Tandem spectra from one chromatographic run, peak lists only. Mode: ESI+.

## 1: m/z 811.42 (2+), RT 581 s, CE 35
other peaks (≤ 10 %): 666.16 666.92 671.82 681.35 723.58 728.06 737.94 793.32 793.95 995.43 1065.40 1066.45 1067.59 1164.50 1166.48 1221.57 1222.56
main peaks (> 10 %): 680.35 722.74 736.90 788.57 1165.48

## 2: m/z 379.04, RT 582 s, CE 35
main peaks (> 10 %): 310.05 310.98

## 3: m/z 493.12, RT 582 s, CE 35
other peaks (≤ 10 %): 210.38 298.04 301.17 347.14 404.81 448.73
main peaks (> 10 %): 295.41 299.28 317.06 349.11 359.14 394.96 403.09 425.22 429.95 434.03 446.00 474.55

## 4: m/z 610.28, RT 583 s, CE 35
other peaks (≤ 10 %): 192.25 196.26 236.24 237.16 337.05 349.15 365.21 368.19 414.22 435.22 436.30 592.20 593.12
main peaks (> 10 %): 195.14 366.26 369.30 397.15 398.20 437.16 448.27 449.28 578.21

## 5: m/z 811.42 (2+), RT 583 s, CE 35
other peaks (≤ 10 %): 666.15 666.88 722.78 723.43 728.10 737.92 789.05 793.59 802.14 994.33 995.42 1065.44 1066.47 1164.51 1166.54 1221.59 1222.47 1223.44
main peaks (> 10 %): 680.37 736.90 788.35 1165.50

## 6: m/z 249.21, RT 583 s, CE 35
other peaks (≤ 10 %): 86.27 101.01 114.53 132.24 159.02 174.44 175.12 191.15 193.16 200.75 203.10 205.11 213.22 220.13 225.91 232.13 239.28
main peaks (> 10 %): 115.25 117.13 173.05 189.07 231.01

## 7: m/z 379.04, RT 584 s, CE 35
main peaks (> 10 %): 309.92 310.94

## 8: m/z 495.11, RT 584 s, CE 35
other peaks (≤ 10 %): 204.19 246.28 303.38 405.21 485.58
main peaks (> 10 %): 213.36 232.71 319.03 321.05 323.47 329.32 332.84 336.95 349.01 361.16 362.27 367.43 368.78 402.95 435.19 449.08 477.68

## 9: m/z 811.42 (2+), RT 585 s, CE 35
other peaks (≤ 10 %): 665.76 727.96 793.28 793.99 802.17 994.42 995.40 1065.52 1066.49 1067.44 1166.50 1221.51 1222.55
main peaks (> 10 %): 666.48 680.21 681.07 722.95 736.75 737.53 788.53 1164.62 1165.56

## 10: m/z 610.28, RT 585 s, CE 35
other peaks (≤ 10 %): 174.29 196.23 236.14 237.23 367.63 368.31 369.33 434.24 435.47 437.26 592.30 593.25
main peaks (> 10 %): 195.15 365.21 366.22 397.26 398.24 436.24 448.20 449.21 577.19 578.22

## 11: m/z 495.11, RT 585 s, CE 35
main peaks (> 10 %): 159.13 182.07 184.23 211.48 256.97 267.04 274.95 289.20 296.16 303.16 311.92 333.07 361.09 365.07 366.09 377.23 380.89 397.11 402.13 404.97 448.82 477.30

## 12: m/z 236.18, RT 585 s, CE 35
other peaks (≤ 10 %): 166.25
main peaks (> 10 %): 86.29 87.27

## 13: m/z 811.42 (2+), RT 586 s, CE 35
other peaks (≤ 10 %): 665.93 723.64 728.09 737.92 794.36 994.41 995.52 1065.50 1066.54 1164.51 1166.53 1221.65 1222.57
main peaks (> 10 %): 666.53 679.86 680.47 722.80 736.38 737.00 788.46 793.56 1165.47

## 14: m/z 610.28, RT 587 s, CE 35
other peaks (≤ 10 %): 174.15 196.13 236.21 337.22 365.29 368.13 369.25 381.07 414.33 436.02 561.26 577.19 592.13 593.20
main peaks (> 10 %): 195.16 366.14 397.15 398.19 437.14 448.17 449.23 578.26

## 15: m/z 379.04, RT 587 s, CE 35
main peaks (> 10 %): 309.97 310.96

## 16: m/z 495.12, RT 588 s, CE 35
other peaks (≤ 10 %): 476.36
main peaks (> 10 %): 182.36 242.75 297.33 303.33 333.03 360.99 397.02 402.74 417.17 442.73 460.22 467.91 477.55

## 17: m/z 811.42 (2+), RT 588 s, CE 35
other peaks (≤ 10 %): 308.15 538.38 666.91 681.56 723.50 728.08 793.64 995.44 1065.49 1066.47 1164.49 1166.51 1221.59 1222.55
main peaks (> 10 %): 666.20 680.21 680.85 722.84 736.76 737.47 788.52 1165.46

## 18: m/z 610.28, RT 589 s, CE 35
other peaks (≤ 10 %): 174.29 196.12 224.05 236.18 237.20 365.22 368.14 369.25 435.15 436.17 561.20 577.56 592.15 593.28
main peaks (> 10 %): 195.12 366.21 397.19 398.18 437.20 448.20 449.24 578.28

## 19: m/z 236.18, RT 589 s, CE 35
other peaks (≤ 10 %): 166.26
main peaks (> 10 %): 86.28 87.25

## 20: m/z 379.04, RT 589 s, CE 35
main peaks (> 10 %): 310.00 310.98

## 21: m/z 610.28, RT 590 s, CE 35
other peaks (≤ 10 %): 174.35 196.20 236.22 237.16 334.08 348.33 365.17 368.25 369.24 435.18 436.16 577.22 592.28 593.30
main peaks (> 10 %): 195.10 366.24 397.21 398.25 437.22 448.20 449.21 578.28

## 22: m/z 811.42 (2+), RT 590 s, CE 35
other peaks (≤ 10 %): 538.12 666.92 671.71 727.68 728.43 788.94 793.52 1065.56 1066.47 1164.54 1166.49 1221.48 1222.57 1223.42
main peaks (> 10 %): 666.18 680.23 680.93 722.90 736.72 737.48 788.25 1165.52

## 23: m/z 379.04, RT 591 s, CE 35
main peaks (> 10 %): 310.14 311.02

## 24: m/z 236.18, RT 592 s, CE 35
other peaks (≤ 10 %): 166.16
main peaks (> 10 %): 86.26 87.30

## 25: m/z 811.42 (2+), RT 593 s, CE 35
other peaks (≤ 10 %): 681.36 723.65 728.05 737.95 793.59 794.50 994.26 995.45 1065.54 1066.53 1164.50 1166.57 1221.54 1222.65 1223.69
main peaks (> 10 %): 666.35 679.92 680.53 722.73 736.98 788.50 1165.49

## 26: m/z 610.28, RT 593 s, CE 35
other peaks (≤ 10 %): 174.19 196.22 224.12 236.21 237.15 334.39 365.25 368.15 369.16 435.23 436.19 577.67 592.32 593.33
main peaks (> 10 %): 195.14 366.23 397.20 398.21 437.15 448.19 449.22 578.28

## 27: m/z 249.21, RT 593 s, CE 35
other peaks (≤ 10 %): 86.35 101.37 113.61 117.27 132.21 168.14 175.20 177.32 188.60 189.28 190.92 193.36 203.17 205.23 212.00 213.13 221.03 232.27 234.17
main peaks (> 10 %): 115.07 173.09 231.13

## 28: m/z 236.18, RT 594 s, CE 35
other peaks (≤ 10 %): 166.14
main peaks (> 10 %): 86.26 87.27

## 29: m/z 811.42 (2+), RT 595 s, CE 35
other peaks (≤ 10 %): 667.04 681.45 723.52 728.03 789.10 995.39 1065.36 1066.45 1067.38 1164.57 1166.54 1221.65 1222.57 1223.59
main peaks (> 10 %): 666.21 680.35 722.77 736.77 737.49 788.39 793.58 1165.50

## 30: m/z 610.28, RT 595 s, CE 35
other peaks (≤ 10 %): 174.22 196.22 236.13 237.19 349.32 365.17 368.19 434.11 435.44 577.29 592.24 593.21
main peaks (> 10 %): 195.11 366.25 369.23 397.21 398.30 436.38 437.20 448.21 449.22 578.21

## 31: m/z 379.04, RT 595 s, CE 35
main peaks (> 10 %): 309.99 310.96

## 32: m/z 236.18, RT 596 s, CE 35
other peaks (≤ 10 %): 166.18
main peaks (> 10 %): 86.26 87.29

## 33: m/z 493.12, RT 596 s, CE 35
main peaks (> 10 %): 150.29 181.17 182.04 184.82 202.95 217.32 231.28 249.46 263.18 271.35 346.99 358.65 360.14 381.14 394.88 398.23 405.27 448.24 457.12 474.28 475.35 476.02

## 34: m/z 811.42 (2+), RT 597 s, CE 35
other peaks (≤ 10 %): 308.18 538.37 722.70 723.44 728.18 994.41 995.48 1065.47 1066.44 1067.56 1164.48 1166.46 1221.74 1222.62
main peaks (> 10 %): 666.42 680.26 680.92 736.84 737.63 788.53 793.62 1165.56

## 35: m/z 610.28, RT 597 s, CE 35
other peaks (≤ 10 %): 174.17 196.24 224.18 236.17 337.30 369.20 434.16 435.35 437.28 592.31 593.26
main peaks (> 10 %): 195.11 365.23 366.23 368.21 397.24 398.19 436.17 448.19 449.22 577.24 578.22

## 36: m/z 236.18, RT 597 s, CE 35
other peaks (≤ 10 %): 166.12
main peaks (> 10 %): 86.29 87.28

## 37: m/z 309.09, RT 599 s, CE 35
other peaks (≤ 10 %): 116.24 117.28 144.06 145.15 216.08 233.07 246.12 273.13 290.02 292.09
main peaks (> 10 %): 162.08 163.09 179.10 180.07 234.14 291.12

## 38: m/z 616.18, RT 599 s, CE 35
other peaks (≤ 10 %): 179.19 180.00 185.35 233.09 244.86 269.17 291.06 348.12 357.29 362.28 401.34 413.39 450.46 467.34 500.56 597.15 598.04
main peaks (> 10 %): 308.06 309.18 405.88 423.08 423.98

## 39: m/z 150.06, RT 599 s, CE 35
main peaks (> 10 %): 104.20 133.13

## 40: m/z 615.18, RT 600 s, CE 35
other peaks (≤ 10 %): 179.17 233.13 317.11 360.89 449.16
main peaks (> 10 %): 308.04 405.04 422.91

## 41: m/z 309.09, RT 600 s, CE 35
other peaks (≤ 10 %): 116.24 117.27 144.13 145.20 212.35 213.11 216.08 233.07 246.16 273.08 292.18
main peaks (> 10 %): 162.08 163.06 179.10 180.09 234.08 291.12

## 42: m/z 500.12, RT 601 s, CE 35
main peaks (> 10 %): 182.15 198.25 219.00 261.98 308.01 318.79 325.33 327.17 332.32 465.39 482.00 483.33

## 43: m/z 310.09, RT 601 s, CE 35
other peaks (≤ 10 %): 118.13 144.17 146.05 162.15 163.29 214.11 233.13 234.35 274.19 282.10 293.13
main peaks (> 10 %): 164.19 179.07 180.29 181.21 235.13 292.03

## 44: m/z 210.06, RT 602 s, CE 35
other peaks (≤ 10 %): 174.96
main peaks (> 10 %): 192.93

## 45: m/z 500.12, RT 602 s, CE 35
main peaks (> 10 %): 281.30 338.18 371.29 385.56 402.24 453.93 464.28 482.85

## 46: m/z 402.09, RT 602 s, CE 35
other peaks (≤ 10 %): 243.21 315.23
main peaks (> 10 %): 162.09 195.28 198.13 205.20 215.03 240.17 247.17 258.06 269.45 288.42 311.34 313.00 360.19 373.89 383.27 384.47

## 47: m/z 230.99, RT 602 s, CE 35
other peaks (≤ 10 %): 82.38 116.14 126.36 130.53 132.06 142.16 149.06 171.12 184.34 185.11 186.96 188.85 194.10 198.93 212.01 221.90
main peaks (> 10 %): 195.27 196.20 213.20 214.16

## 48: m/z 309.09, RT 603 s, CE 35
other peaks (≤ 10 %): 116.28 117.28 144.16 145.04 175.07 176.11 192.97 194.05 216.25 233.26 245.20 246.15 273.24 291.03 292.12
main peaks (> 10 %): 162.13 163.16 179.11 180.18 212.37 213.16 234.19

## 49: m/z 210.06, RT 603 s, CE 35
other peaks (≤ 10 %): 175.01
main peaks (> 10 %): 192.95

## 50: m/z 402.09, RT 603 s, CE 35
main peaks (> 10 %): 147.46 176.38 181.20 185.39 198.32 216.53 255.29 280.00 283.42 285.12 287.44 304.65 322.32 370.74 372.94 384.24 385.23

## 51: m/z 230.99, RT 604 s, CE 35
other peaks (≤ 10 %): 114.59 116.27 132.33 157.46 161.35 171.00 184.08 185.08 189.31 195.14 199.47 201.97 203.07 210.97
main peaks (> 10 %): 196.22 212.18 213.14 214.20

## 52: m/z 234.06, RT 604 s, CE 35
other peaks (≤ 10 %): 72.19 135.33 142.49 148.35 149.22 151.23 163.23 176.68 178.37 190.24 191.75 198.30 204.21 217.31 225.57
main peaks (> 10 %): 187.05 188.02 189.22 205.47 206.15 215.25 216.20

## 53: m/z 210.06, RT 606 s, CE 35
other peaks (≤ 10 %): 175.09
main peaks (> 10 %): 192.96

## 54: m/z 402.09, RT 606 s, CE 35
other peaks (≤ 10 %): 254.03 316.96
main peaks (> 10 %): 152.40 163.02 181.24 182.18 197.13 198.21 205.24 222.23 224.88 265.32 302.28 304.39 329.14 339.84 344.71 366.47 384.00 385.38

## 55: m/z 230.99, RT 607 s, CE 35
other peaks (≤ 10 %): 81.23 83.38 101.38 112.18 126.38 147.13 154.33 156.17 157.33 187.04 198.15 199.30 203.10 207.31 212.22 214.18
main peaks (> 10 %): 116.20 128.22 185.17 195.25 196.32 213.12

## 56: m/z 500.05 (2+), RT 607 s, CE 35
main peaks (> 10 %): 307.88 371.02 390.31 410.54 464.16 482.09 483.15 521.46

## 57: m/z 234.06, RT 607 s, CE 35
other peaks (≤ 10 %): 95.15 97.33 127.13 148.34 174.18 177.05 188.17
main peaks (> 10 %): 116.13 124.28 132.29 135.29 149.32 166.31 187.29 189.17 191.02 204.96 206.09 215.31 216.05 217.04 225.35

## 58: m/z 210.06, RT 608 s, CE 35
other peaks (≤ 10 %): 175.09
main peaks (> 10 %): 192.41 193.07

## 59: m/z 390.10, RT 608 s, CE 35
other peaks (≤ 10 %): 135.19 152.23 181.14
main peaks (> 10 %): 198.17

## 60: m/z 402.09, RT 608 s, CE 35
other peaks (≤ 10 %): 135.23 139.23 158.28 175.13 181.32 182.06 204.32 222.82 227.20 254.96 305.41 321.12 321.93 329.51 331.46 345.16 372.75 383.19 384.95
main peaks (> 10 %): 152.22 198.21 276.05

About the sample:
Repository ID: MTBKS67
